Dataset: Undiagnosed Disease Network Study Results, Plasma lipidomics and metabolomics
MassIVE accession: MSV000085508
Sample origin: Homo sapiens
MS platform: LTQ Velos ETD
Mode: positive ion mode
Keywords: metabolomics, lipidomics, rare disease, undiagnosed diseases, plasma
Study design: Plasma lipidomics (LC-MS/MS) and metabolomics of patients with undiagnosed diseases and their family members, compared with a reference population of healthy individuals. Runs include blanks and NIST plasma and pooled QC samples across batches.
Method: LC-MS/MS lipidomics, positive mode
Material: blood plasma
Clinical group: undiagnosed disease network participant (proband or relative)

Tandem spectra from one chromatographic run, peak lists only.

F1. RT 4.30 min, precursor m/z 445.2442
427.4480; 999 | 429.2141; 517 | 263.0479; 351 | 410.0214; 292 | 426.7249; 259 | 386.9156; 234 | 271.2137; 182 | 230.1872; 163 | 392.2322; 149 | 403.2709; 131 | 275.2126; 112 | 279.2686; 93 | 249.1786; 87 | 209.0846; 81 | 346.3288; 79 | 139.1132; 75 | 137.0037; 72 | 369.2281; 66 | 241.0559; 55

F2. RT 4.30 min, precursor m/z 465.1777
433.1646; 999 | 387.2019; 655 | 409.1183; 420 | 331.0995; 50

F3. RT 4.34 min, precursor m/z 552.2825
433.1526; 999 | 387.1925; 774 | 465.1784; 691 | 331.1302; 383 | 409.1145; 195 | 377.0936; 145 | 369.1846; 67 | 168.0839; 46 | 300.2578; 45 | 490.9619; 45 | 149.0932; 43 | 95.0231; 38 | 407.7638; 38 | 157.0468; 34

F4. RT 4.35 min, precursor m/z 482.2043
140.1430; 999 | 342.2627; 232 | 339.2489; 226 | 203.0075; 134 | 299.9907; 93 | 284.3286; 80 | 410.3685; 70 | 367.4146; 69 | 303.3250; 68 | 213.0643; 64 | 430.8551; 64 | 122.8900; 63

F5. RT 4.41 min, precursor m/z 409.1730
377.0456; 999 | 331.0736; 715 | 391.3119; 69 | 353.0666; 41 | 373.2408; 36

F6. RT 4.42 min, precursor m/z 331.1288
275.0725; 999 | 174.9595; 880 | 231.0338; 459 | 82.9931; 151 | 227.0342; 111 | 181.0483; 89 | 101.0536; 78 | 313.2422; 31

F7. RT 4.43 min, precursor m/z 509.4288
356.2501; 999 | 154.0851; 306 | 478.3355; 275 | 465.1771; 76 | 453.1010; 67 | 357.3488; 35

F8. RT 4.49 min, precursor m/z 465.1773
433.0932; 999 | 387.1440; 674 | 409.0514; 257 | 331.1865; 49 | 377.0397; 31

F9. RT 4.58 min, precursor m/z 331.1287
275.0629; 999 | 174.9688; 842 | 231.0294; 429 | 83.0279; 159 | 226.9561; 84 | 101.0699; 65 | 180.9314; 64

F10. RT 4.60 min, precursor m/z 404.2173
387.2497; 999 | 386.3896; 471 | 309.2123; 323 | 361.2514; 304 | 204.2202; 285 | 385.2996; 277 | 311.3491; 275 | 278.2624; 252 | 326.3241; 230 | 346.3953; 215 | 151.1185; 208 | 347.0098; 200 | 319.3765; 197 | 344.2058; 169 | 273.2221; 152 | 343.2375; 148 | 249.9082; 136 | 150.0394; 135 | 224.8965; 132 | 348.9940; 130 | 88.0685; 111 | 362.3547; 107

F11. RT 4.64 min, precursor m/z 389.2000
333.1349; 999 | 332.1331; 294 | 389.1987; 149 | 175.0150; 75 | 277.0720; 62 | 276.0708; 41 | 176.0182; 40 | 177.0197; 40 | 331.1290; 32

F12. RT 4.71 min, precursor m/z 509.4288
356.2427; 999 | 453.0784; 718 | 478.3259; 310 | 154.0560; 288 | 491.4314; 50 | 454.1419; 49 | 209.0703; 36 | 357.2671; 34 | 123.0947; 30

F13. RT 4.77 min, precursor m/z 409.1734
391.2565; 999 | 377.0067; 681 | 331.3239; 329 | 321.3312; 239 | 351.1284; 222 | 390.2941; 221 | 363.2754; 189 | 323.9652; 121 | 327.0970; 121 | 249.1212; 121 | 338.0749; 113 | 283.1784; 109 | 291.3011; 101 | 215.2556; 99 | 297.1722; 97 | 267.0944; 96 | 129.9647; 80 | 353.0594; 76 | 373.2845; 74 | 169.0340; 73 | 133.1316; 68 | 269.2894; 66

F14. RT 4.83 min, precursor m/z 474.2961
387.1252; 999 | 457.2699; 500 | 414.1971; 213 | 357.1215; 179 | 456.3326; 161 | 439.3044; 148 | 413.1388; 117 | 416.1887; 99 | 415.2099; 90 | 357.7327; 84 | 437.2845; 80 | 455.5343; 72 | 433.0460; 68 | 392.1617; 66 | 430.1891; 56 | 417.0674; 51 | 429.2783; 48 | 298.1675; 45 | 465.8361; 43 | 392.8343; 43 | 371.0841; 43 | 333.3496; 42

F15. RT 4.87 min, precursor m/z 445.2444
427.1962; 999 | 333.1036; 228 | 428.9025; 227 | 409.2558; 187 | 385.1515; 178 | 436.7592; 129 | 387.1099; 112 | 399.2373; 98 | 362.8868; 97 | 389.0982; 89 | 296.1868; 88 | 384.2721; 80 | 271.1101; 74 | 367.2962; 65 | 109.0334; 64 | 360.0816; 63 | 315.2180; 58 | 357.1186; 51 | 413.3330; 50 | 369.1145; 49 | 347.0117; 48 | 226.9342; 46

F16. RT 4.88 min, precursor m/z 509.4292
356.2362; 999 | 453.1167; 370 | 154.0132; 288 | 478.3336; 288 | 491.2825; 37 | 357.3536; 36

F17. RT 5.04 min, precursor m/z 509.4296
356.2602; 999 | 154.0546; 346 | 478.2668; 298 | 453.0936; 149 | 491.2872; 47

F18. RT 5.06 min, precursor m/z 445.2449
427.3182; 999 | 428.9945; 534 | 409.1716; 479 | 333.0951; 304 | 362.9124; 278 | 436.7101; 215 | 385.0063; 209 | 401.1871; 201 | 271.0925; 178 | 245.1383; 167 | 399.1976; 142 | 387.9455; 121 | 329.1210; 121 | 386.9329; 120 | 413.1494; 117 | 340.8272; 112 | 315.1157; 104 | 145.0016; 78 | 267.1403; 74 | 295.0382; 70 | 385.9984; 68 | 426.3941; 66

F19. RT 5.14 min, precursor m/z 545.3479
509.3431; 999 | 527.3312; 108 | 487.2728; 61 | 423.2508; 52 | 485.0687; 52 | 513.2556; 37

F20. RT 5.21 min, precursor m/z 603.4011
287.2363; 999 | 269.2262; 584 | 155.0102; 576 | 361.2730; 301 | 441.2357; 179 | 189.1639; 164 | 203.1798; 157 | 245.2284; 136 | 259.2423; 95 | 121.1008; 81 | 175.1481; 75 | 98.9840; 75 | 199.9252; 69 | 264.9764; 59 | 317.0666; 57 | 535.5403; 55 | 163.9507; 55 | 146.1415; 52 | 131.8986; 52 | 484.0512; 50 | 266.9031; 49 | 91.0841; 48

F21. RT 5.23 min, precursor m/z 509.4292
356.2261; 999 | 478.3083; 286 | 154.0758; 259 | 453.1669; 102 | 123.0134; 46 | 491.3056; 32

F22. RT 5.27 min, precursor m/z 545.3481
509.4572; 999 | 527.3833; 83 | 487.1593; 34 | 485.7367; 33 | 395.2083; 31 | 335.4131; 30

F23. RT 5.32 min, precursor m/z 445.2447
427.3963; 999 | 429.1692; 397 | 409.3491; 373 | 333.0445; 337 | 387.1119; 276 | 362.9999; 256 | 208.1894; 203 | 426.3089; 180 | 428.3154; 172 | 413.3096; 136 | 385.2600; 132 | 400.6774; 130 | 357.1790; 114 | 417.4724; 95 | 404.1202; 85 | 398.3424; 81 | 255.1945; 75 | 271.2113; 75 | 307.3531; 75 | 311.2477; 71 | 329.1232; 68 | 410.2341; 64

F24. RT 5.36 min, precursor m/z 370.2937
123.0274; 999 | 154.0653; 382 | 199.1830; 231 | 311.2060; 196 | 98.0938; 124 | 339.2350; 107 | 81.0122; 102 | 84.9736; 68 | 95.0552; 46 | 149.1603; 32

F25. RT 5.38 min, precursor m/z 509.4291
356.2148; 999 | 154.1446; 287 | 478.3247; 277 | 453.1267; 163 | 491.3011; 35 | 454.1726; 30

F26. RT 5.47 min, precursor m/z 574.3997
375.1700; 999 | 431.2324; 631 | 487.2926; 189 | 184.0753; 143 | 516.2317; 135 | 455.1782; 132 | 556.5358; 124 | 189.0623; 106 | 168.9152; 104 | 283.2713; 102 | 312.2465; 102 | 273.3123; 100 | 95.0493; 96

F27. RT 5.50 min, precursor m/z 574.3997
487.2511; 999 | 556.4750; 363 | 431.1240; 204 | 557.2996; 201 | 513.9130; 135 | 515.0121; 127 | 538.3691; 109 | 455.2126; 94 | 555.3626; 93 | 530.1472; 72 | 488.8410; 66 | 491.6778; 65 | 517.1071; 57 | 516.2659; 55 | 492.4697; 54 | 438.1217; 52 | 486.1824; 52 | 483.3648; 50 | 375.1010; 49 | 536.0259; 48 | 459.1496; 44 | 400.8216; 43

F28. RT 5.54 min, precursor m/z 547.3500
530.2540; 999 | 509.5078; 938 | 529.0590; 565 | 487.0873; 273 | 511.4947; 198 | 488.2119; 182 | 447.1721; 172 | 538.3921; 168 | 462.9306; 115 | 489.0496; 114 | 362.3557; 102 | 525.2704; 99 | 465.1100; 87 | 519.5014; 69 | 503.8164; 65 | 510.7241; 65 | 521.0428; 63 | 410.9001; 62 | 221.9704; 61 | 361.1627; 55 | 428.7481; 55 | 429.4727; 53

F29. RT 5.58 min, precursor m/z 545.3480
509.4490; 999 | 486.1236; 104 | 485.0500; 66 | 503.3299; 56 | 184.1230; 55 | 487.1320; 50 | 321.1771; 50 | 436.1255; 36 | 429.3178; 36

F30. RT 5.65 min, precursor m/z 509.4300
356.2603; 999 | 154.0755; 320 | 453.1813; 306 | 478.3712; 263 | 454.2775; 65 | 491.4426; 57

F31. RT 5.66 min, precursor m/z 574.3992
375.1719; 999 | 431.2334; 814 | 455.1871; 349 | 487.2990; 151 | 143.9091; 98 | 564.6875; 83 | 239.9463; 81 | 114.0087; 80 | 286.1754; 79 | 206.2614; 78 | 231.1328; 78 | 552.3810; 76 | 181.2103; 76 | 271.7157; 73 | 274.2768; 71 | 302.6967; 70

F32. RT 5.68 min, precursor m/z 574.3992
487.2198; 999 | 556.3852; 223 | 557.3537; 206 | 431.2949; 177 | 514.1877; 112 | 452.3969; 76 | 541.2463; 70 | 537.2148; 60 | 516.4969; 58 | 529.5035; 58 | 515.0825; 56 | 375.1062; 54 | 430.6530; 47 | 539.3560; 46 | 555.4083; 45 | 451.5130; 44 | 492.8183; 39 | 389.2316; 38 | 517.1940; 37 | 533.1088; 34 | 323.1469; 32

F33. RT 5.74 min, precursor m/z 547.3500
530.2247; 999 | 529.3597; 647 | 509.3716; 581 | 547.3576; 503 | 487.2283; 321 | 528.4083; 219 | 511.3442; 112 | 489.1356; 91 | 538.2335; 90 | 488.1715; 69 | 512.4780; 69 | 462.4049; 61 | 339.1028; 60 | 432.2851; 53 | 447.3710; 49 | 485.4424; 49 | 459.2721; 48 | 404.0900; 47 | 405.4250; 39 | 376.2587; 37 | 373.2459; 34 | 385.1978; 34

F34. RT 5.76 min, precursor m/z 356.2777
140.0698; 999 | 123.0485; 781 | 154.1431; 167 | 199.1253; 126 | 338.2780; 74 | 94.1297; 63 | 264.2599; 57 | 141.1621; 55 | 217.2008; 53 | 325.2563; 48 | 300.3010; 48 | 98.1025; 45 | 255.1610; 43 | 79.0860; 34

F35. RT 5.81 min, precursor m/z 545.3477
509.3743; 999 | 527.4301; 392 | 400.0424; 185 | 484.8945; 151 | 323.2943; 99 | 215.1759; 82 | 503.2178; 41

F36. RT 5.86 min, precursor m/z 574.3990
487.2204; 999 | 452.3871; 591 | 451.4797; 291 | 420.3170; 276 | 431.2071; 185 | 419.3557; 148 | 556.2769; 111 | 455.2479; 110 | 538.3381; 73 | 557.3763; 68 | 555.5031; 67 | 375.2184; 54 | 514.2418; 42 | 542.5479; 40 | 520.5059; 38 | 541.5193; 38 | 211.1846; 32

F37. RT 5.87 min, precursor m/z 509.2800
356.2078; 999 | 453.1405; 562 | 478.2963; 282 | 154.0460; 243 | 339.1938; 60 | 491.2046; 37

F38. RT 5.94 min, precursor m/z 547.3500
547.3541; 999 | 487.2050; 895 | 529.3729; 873 | 530.3820; 658 | 488.3674; 485 | 538.3357; 225 | 528.4731; 220 | 509.3842; 189 | 432.2101; 127 | 431.2097; 121 | 515.4302; 83 | 184.0988; 80 | 511.4886; 76 | 323.2096; 75 | 493.3029; 71 | 489.2342; 65 | 462.5536; 64 | 389.2215; 63 | 503.2609; 51 | 295.3310; 46 | 406.4219; 46 | 430.3638; 37

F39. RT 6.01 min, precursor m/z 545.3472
527.4538; 999 | 509.6003; 812 | 526.3178; 763 | 528.2951; 312 | 507.1618; 286 | 467.1811; 168 | 401.2417; 111 | 445.2383; 104 | 402.9592; 51

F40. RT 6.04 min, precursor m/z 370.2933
370.2987; 999 | 123.0018; 955 | 154.0620; 295 | 199.0785; 235 | 339.2022; 122 | 81.1111; 102 | 98.0304; 82 | 217.0637; 66 | 149.1319; 49 | 352.3106; 34

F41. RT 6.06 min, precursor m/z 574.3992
487.3245; 999 | 516.3285; 389 | 556.3900; 356 | 431.1082; 249 | 481.3873; 205 | 555.3485; 151 | 492.9448; 149 | 517.1218; 125 | 491.8895; 111 | 557.3791; 110 | 455.1841; 102 | 542.4146; 94 | 514.4282; 93 | 417.4148; 63 | 400.3469; 59 | 539.1115; 57 | 337.3446; 51 | 427.2678; 49 | 465.2935; 48 | 420.2850; 44 | 565.2013; 42 | 283.3120; 42

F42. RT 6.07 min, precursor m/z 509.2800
509.2857; 999 | 356.2407; 424 | 478.3389; 118 | 154.0583; 105 | 453.1284; 69 | 491.2680; 19

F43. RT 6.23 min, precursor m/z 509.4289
509.4225; 999 | 356.2838; 533 | 154.0789; 162 | 478.3732; 157 | 491.3250; 29 | 123.0152; 21

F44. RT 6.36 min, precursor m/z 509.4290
356.2370; 999 | 154.0716; 322 | 478.3494; 278 | 491.3677; 48

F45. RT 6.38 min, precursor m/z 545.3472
184.0163; 999 | 527.2908; 548 | 526.3077; 284 | 185.0119; 170

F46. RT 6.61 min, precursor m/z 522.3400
184.0728; 999 | 185.0764; 370 | 186.0771; 276 | 104.1065; 37 | 504.3346; 35

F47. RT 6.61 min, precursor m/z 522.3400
183.9779; 999 | 504.2412; 929 | 184.9762; 464 | 185.9805; 309 | 503.2585; 112 | 502.2699; 39

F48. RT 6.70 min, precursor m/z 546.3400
184.0728; 999 | 104.1065; 402 | 185.0763; 376 | 186.0772; 223 | 546.3447; 200 | 105.1098; 130 | 528.3350; 98

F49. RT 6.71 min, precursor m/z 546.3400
528.2822; 999 | 527.3212; 424 | 184.0226; 320 | 529.3025; 134 | 185.0071; 115 | 186.0040; 65 | 526.3173; 44

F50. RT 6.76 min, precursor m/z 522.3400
504.2545; 999 | 183.9833; 335 | 503.2782; 252 | 184.9975; 132 | 186.0040; 80 | 502.2312; 39

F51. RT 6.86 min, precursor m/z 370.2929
123.0494; 999 | 154.0638; 335 | 199.1299; 285 | 310.3618; 225 | 98.0605; 118 | 311.3217; 115 | 339.2672; 107 | 81.0994; 82 | 217.0721; 74 | 352.2963; 46 | 95.1280; 37

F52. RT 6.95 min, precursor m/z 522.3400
504.2881; 999 | 461.1751; 348 | 184.0027; 245 | 185.0283; 98 | 503.3862; 76 | 186.0362; 61 | 502.3007; 39

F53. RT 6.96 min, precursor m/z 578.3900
520.2444; 999 | 559.3981; 362 | 560.4073; 269 | 165.0229; 74 | 147.0772; 65 | 541.3624; 62 | 279.1603; 45 | 355.1170; 45 | 421.4423; 44 | 542.3669; 39 | 561.4145; 38

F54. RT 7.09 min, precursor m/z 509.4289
491.2939; 999 | 356.2463; 962 | 184.0219; 380 | 154.0633; 278 | 478.3387; 233 | 490.3304; 203 | 385.2690; 117 | 185.0496; 93 | 146.9667; 75 | 363.2444; 34 | 104.0844; 34

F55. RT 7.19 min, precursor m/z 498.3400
184.0727; 999 | 185.0764; 400 | 186.0770; 311 | 104.1065; 37

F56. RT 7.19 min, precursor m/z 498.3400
184.0145; 999 | 480.2664; 882 | 184.9950; 405 | 479.2818; 297 | 185.9928; 282 | 478.2574; 46

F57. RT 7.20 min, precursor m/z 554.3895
104.1065; 999 | 255.2313; 927 | 260.0279; 335 | 124.0987; 243 | 344.7586; 229 | 272.1346; 227 | 462.2872; 225 | 182.1351; 217 | 292.7928; 214 | 184.0718; 206 | 105.8598; 203 | 462.3496; 199 | 153.9405; 193 | 488.3630; 186 | 128.1036; 185 | 270.0596; 170

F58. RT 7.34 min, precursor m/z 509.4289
356.2689; 999 | 478.3736; 305 | 154.0629; 278 | 491.3376; 133 | 184.1328; 50 | 479.4169; 37 | 123.0975; 37 | 451.3513; 31

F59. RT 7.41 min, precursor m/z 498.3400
184.0728; 999 | 104.1065; 387 | 185.0764; 370 | 186.0771; 227 | 498.3445; 132 | 105.1098; 114 | 480.3340; 73

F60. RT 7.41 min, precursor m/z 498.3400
479.2983; 999 | 480.2889; 520 | 184.0060; 423 | 185.0174; 145 | 104.0513; 119 | 105.0467; 52 | 185.9902; 38
